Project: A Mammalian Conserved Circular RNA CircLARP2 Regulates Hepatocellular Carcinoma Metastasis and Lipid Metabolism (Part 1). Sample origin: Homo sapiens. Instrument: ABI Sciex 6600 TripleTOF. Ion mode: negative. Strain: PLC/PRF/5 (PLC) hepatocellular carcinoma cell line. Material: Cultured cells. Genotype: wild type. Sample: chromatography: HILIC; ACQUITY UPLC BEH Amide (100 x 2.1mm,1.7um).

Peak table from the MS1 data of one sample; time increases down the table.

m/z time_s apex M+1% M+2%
1518.1320 668 1.7e6 81 -
903.6010 668 1.5e6 57 -
584.5283 669 6.8e6 40 7
774.5476 670 9.5e7 50 -
814.6002 670 3.2e7 50 -
844.6107 670 1.7e7 56 16
1235.8042 670 1.6e6 70 31
1535.1882 670 1.2e6 - -
764.5843 671 4.0e7 48 12
750.5474 671 9.4e6 49 -
704.5628 671 4.0e6 46 11
754.5789 671 2.5e6 53 -
1520.1478 671 2.4e6 82 47
800.5629 671 2.1e6 52 56
842.5353 671 1.3e6 55 -
724.5319 674 1.7e7 47 13
790.5999 675 1.7e8 48 13
730.5784 675 1.6e7 44 11
754.5422 675 1.9e6 45 -
1536.2003 676 4.6e6 100 51
1050.6805 676 1.2e6 59 27
858.5867 678 3.6e6 53 15
776.5616 679 1.7e7 51 15
1562.2161 679 1.6e6 94 -
816.6155 680 3.5e7 52 12
596.5282 680 2.1e6 43 8
1150.7513 680 1.6e6 72 25
780.5579 680 1.5e6 54 21
840.6158 681 6.4e6 48 -
866.6315 681 2.9e6 55 16
756.5940 681 2.6e6 49 14
802.5771 682 3.4e6 51 -
674.5158 684 1.5e7 41 9
792.5584 684 8.6e6 50 -
870.6271 684 1.5e6 52 22
768.5582 686 1.4e7 48 13
1176.7676 687 2.2e6 72 31
768.5192 688 5.5e6 43 14
856.6108 688 4.3e6 60 -
730.5424 689 2.3e7 44 12
1402.0694 689 7.0e6 85 40
803.6055 689 1.4e6 - -
1432.0809 689 1.2e6 102 46
700.5317 690 2.4e8 44 11
756.5581 691 6.4e6 54 15
1452.0850 691 3.1e6 92 47
780.5583 691 1.4e6 54 -
750.5473 692 6.3e7 50 13
776.5624 692 2.1e7 48 12
1428.0854 692 2.8e6 87 44
1478.1008 692 1.8e6 89 48
818.5353 692 1.2e6 49 15
726.5474 693 7.1e7 47 12
778.6011 694 2.7e6 52 16
804.6161 695 1.5e6 - -
794.5345 696 2.3e6 46 12
1452.9000 696 1.6e6 90 39
806.5948 697 1.5e7 49 15
988.6986 697 1.3e6 61 25
746.5734 697 1.3e6 50 12
829.6481 698 1.8e7 53 16
769.6252 698 2.3e6 48 12
917.6168 698 2.1e6 60 18
803.6343 700 1.1e7 46 11
802.6010 700 5.6e6 - -
743.6102 700 1.5e6 38 -
900.5982 701 3.9e6 56 18
772.5893 702 1.5e7 51 13
798.6058 702 3.2e6 59 12
832.6108 703 2.2e8 51 15
858.6262 703 5.6e7 54 17
1620.2209 703 6.0e6 101 55
1646.2370 703 2.7e6 110 58
1014.7135 705 1.4e6 67 22
855.6630 706 2.8e7 55 17
1643.2762 706 1.4e6 96 43
794.5739 707 3.4e6 48 18
795.6415 707 3.1e6 49 14
816.5791 708 1.5e6 51 77
923.6517 708 1.3e6 54 16
768.5580 709 2.6e7 50 13
829.6482 709 1.2e7 52 15
738.5475 709 1.7e6 43 -
769.6216 709 1.7e6 38 10
842.5942 709 1.7e6 - -
836.5455 709 1.4e6 52 -
842.6321 711 1.4e6 54 12
802.5773 712 4.4e6 52 -
1164.7675 712 2.6e6 72 28
820.5896 712 1.8e6 59 -
764.5607 712 1.2e6 51 14
804.6166 713 4.5e6 50 12
926.6148 713 1.4e6 47 -
756.5581 714 2.9e6 47 14
610.5440 716 2.1e7 42 9
776.5632 716 7.2e6 50 -
718.5424 716 4.7e6 41 11
564.5383 716 3.7e6 35 7
890.6322 716 2.5e6 56 -
884.6424 717 4.0e6 57 17
600.5154 717 2.1e6 48 34
820.6098 717 1.3e6 53 12
840.6152 719 1.7e6 56 -
752.5625 720 5.7e6 49 12
874.5154 721 1.3e6 54 -
1512.1035 721 1.2e6 94 51
770.5733 722 2.2e7 49 -
812.5457 722 8.1e6 49 13
826.6458 722 1.6e6 62 14
1516.1367 722 1.5e6 81 54
744.5580 723 2.4e8 47 12
1490.1215 723 8.0e6 90 48
820.5876 723 2.3e6 52 19
782.5736 723 1.6e6 57 14
831.6672 723 1.4e6 53 15
714.5473 724 1.2e7 45 12
1381.8622 724 6.3e6 77 35
800.6284 725 1.6e6 54 14
1466.9151 726 2.3e7 87 39
794.5738 726 2.9e6 45 -
1335.8558 726 1.8e6 71 33
805.6487 726 1.6e6 79 -
892.6472 727 2.8e6 57 -
1355.8468 727 2.3e6 73 36
1002.7139 728 2.3e6 70 23
1255.7764 729 2.5e6 72 32
790.6005 730 5.6e6 48 -
852.6603 730 3.8e6 54 16
779.5821 730 1.7e6 - -
843.6643 732 2.3e7 54 16
1263.8356 732 9.5e6 76 32
783.6421 732 2.5e6 53 14
911.6529 732 2.2e6 53 16
842.6319 733 3.0e6 - -
826.6451 733 1.8e6 54 19
875.6898 733 1.4e6 56 16
740.5632 734 3.0e6 51 11
816.6160 735 3.2e7 46 -
756.5943 735 2.9e6 35 -
872.6423 735 2.7e6 53 15
818.6567 735 1.3e6 33 -
846.6269 736 4.7e6 52 17
884.6029 736 2.2e6 49 -
796.5895 736 1.6e6 55 -
1219.8094 737 5.9e6 71 30
802.5790 738 6.1e6 53 -
778.5787 738 3.4e6 - -
1173.8043 738 2.5e6 72 30
792.6157 740 1.5e7 48 14
1052.6968 740 2.7e6 65 24
732.5938 740 1.3e6 48 15
752.5630 741 8.0e6 46 13
612.5595 741 2.5e6 41 8
609.5599 741 2.4e6 40 10
1193.7935 741 1.8e6 71 31
688.5911 741 1.4e6 53 14
1246.7698 743 5.4e6 71 31
1178.7827 744 5.9e7 68 28
1132.7771 744 8.3e6 64 27
708.6179 744 1.8e6 48 14
1168.7545 744 1.5e6 74 58
804.5945 745 7.2e6 51 16
818.6312 746 2.1e7 50 14
770.5736 746 9.0e6 51 14
758.6103 746 1.5e6 48 14
1152.7673 747 1.8e7 69 26
1106.7613 747 2.8e6 65 28
894.6633 748 2.3e6 56 18
1220.7511 748 2.2e6 71 28
886.6190 748 1.7e6 54 19
868.6478 748 1.5e6 55 -
624.5598 750 1.6e6 45 11
702.5474 752 1.3e7 45 11
770.5349 752 1.5e6 48 14
840.6605 753 4.0e6 57 15
844.6461 755 4.2e6 45 -
758.5737 755 3.5e6 51 12
872.6867 755 2.2e6 60 18
864.5382 755 1.4e6 50 12
796.5513 756 7.6e6 45 12
728.5631 757 9.1e7 46 12
1458.1324 757 1.9e6 92 51
778.5788 758 4.0e6 53 -
1700.2937 758 1.5e6 99 59
1084.7168 759 2.0e6 67 27
1016.7293 760 3.8e7 60 23
970.7236 760 1.1e7 61 23
1541.2421 760 2.3e6 101 59
857.6786 763 2.7e8 55 16
797.6571 763 2.7e7 53 13
990.7135 764 1.1e7 64 23
1670.3584 764 8.7e6 112 61
925.6666 764 6.5e6 59 -
944.7074 764 3.8e6 65 23
1644.3432 767 3.0e6 109 65
831.6632 768 8.9e7 52 15
771.6413 768 1.1e7 47 12
754.5787 768 8.0e6 50 14
886.6576 768 7.1e6 58 20
1180.7979 768 1.5e6 64 28
